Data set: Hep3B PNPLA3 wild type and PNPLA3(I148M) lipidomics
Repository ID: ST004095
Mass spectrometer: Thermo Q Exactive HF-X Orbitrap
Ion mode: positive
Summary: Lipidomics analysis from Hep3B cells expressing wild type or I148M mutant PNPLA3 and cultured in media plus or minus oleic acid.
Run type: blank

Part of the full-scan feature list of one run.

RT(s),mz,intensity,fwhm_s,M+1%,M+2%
493,214.265,9.2e4,28,-,-
497,395.388,1.1e5,85,-,-
511,214.269,9.4e4,17,-,-
513,311.294,7.7e4,73,-,-
518,214.272,1.0e5,11,-,-
523,252.180,9.0e4,156,-,-
525,214.269,1.0e5,7,-,-
525,252.909,8.9e4,86,-,-
525,549.481,8.0e4,59,-,-
527,716.668,1.5e5,45,-,-
530,731.652,7.8e4,55,-,-
531,512.504,7.7e4,72,-,-
533,663.602,1.0e5,38,-,-
534,696.552,1.2e5,43,-,-
534,739.703,8.5e4,65,-,-
534,280.263,7.8e4,161,-,-
537,305.157,1.1e5,62,-,-
538,210.978,8.6e4,147,-,-
538,299.183,7.8e4,24,-,-
539,531.408,1.6e5,40,-,-
539,485.356,9.6e4,10,-,-
539,717.669,7.7e4,40,-,-
541,261.066,1.9e5,6,-,-
541,228.074,8.1e4,44,-,-
542,676.625,9.0e4,48,-,-
545,699.639,1.3e5,41,-,-
546,641.589,1.4e5,38,-,-
546,619.613,8.4e4,45,-,-
546,727.694,8.1e4,108,-,-
546,455.345,7.8e4,14,-,-
547,214.276,1.2e5,16,-,-
547,536.165,9.4e4,66,-,-
547,655.577,7.9e4,15,-,-
547,730.683,7.6e4,56,-,-
548,205.075,8.9e4,37,-,-
548,879.644,8.8e4,24,-,-
548,726.611,7.9e4,16,-,-
549,272.948,1.0e5,140,-,-
550,342.300,7.8e4,57,-,-
550,431.386,9.3e4,96,-,-
550,204.123,8.3e4,74,-,-
551,553.389,7.8e4,39,-,-
554,214.279,1.0e5,29,-,-
555,435.322,8.0e4,31,-,-
558,700.637,1.5e5,42,-,-
560,430.364,8.5e4,132,-,-
560,704.514,7.9e4,48,-,-
562,409.404,1.4e5,69,-,-
562,484.411,7.7e4,45,-,-
562,316.212,7.6e4,20,-,-
566,494.476,1.1e5,70,-,-
568,706.593,1.5e5,45,-,-
569,330.031,7.6e4,21,-,-
571,307.189,8.2e4,77,-,-
572,652.411,8.2e4,37,-,-
575,337.104,7.6e4,92,-,-
580,671.608,1.7e5,34,-,-
580,438.227,8.2e4,50,-,-
580,452.358,7.7e4,50,-,-
581,715.646,1.4e5,39,-,-
582,295.152,8.4e4,60,-,-
583,294.242,7.7e4,161,-,-
584,951.281,2.0e5,5,-,-
584,952.282,1.9e5,5,93,53
584,327.251,1.1e5,176,-,-
584,485.356,9.3e4,28,-,-
587,444.186,7.8e4,19,-,-
587,271.169,7.7e4,10,-,-
588,214.283,1.1e5,22,-,-
588,672.611,9.9e4,39,-,-
593,738.646,7.6e4,32,-,-
595,413.324,8.3e4,100,-,-
599,218.108,7.8e4,209,-,-
599,235.169,7.8e4,27,-,-
604,423.419,1.6e5,48,41,-
604,549.481,1.0e5,84,-,-
604,291.194,8.3e4,113,-,-
604,733.664,7.7e4,12,-,-
607,484.411,8.9e4,36,-,-
608,726.611,9.5e4,66,-,-
608,205.075,8.2e4,53,-,-
609,760.667,1.5e5,23,-,-
610,739.703,8.3e4,60,-,-
611,445.402,1.0e5,44,-,-
611,257.173,8.4e4,57,-,-
614,485.356,7.8e4,15,-,-
615,609.340,8.7e4,59,-,-
617,441.330,8.3e4,17,-,-
620,440.446,9.3e4,41,-,-
621,719.611,9.5e4,7,-,-
621,586.479,8.6e4,71,-,-
622,285.217,7.8e4,8,-,-
623,272.155,1.1e5,103,-,-
623,438.227,1.1e5,14,-,-
623,221.154,9.1e4,166,-,-
623,211.169,9.0e4,81,-,-
624,214.291,2.0e5,22,-,-
624,546.285,1.0e5,122,-,-
624,892.656,8.2e4,8,-,-
624,280.263,8.1e4,45,-,-
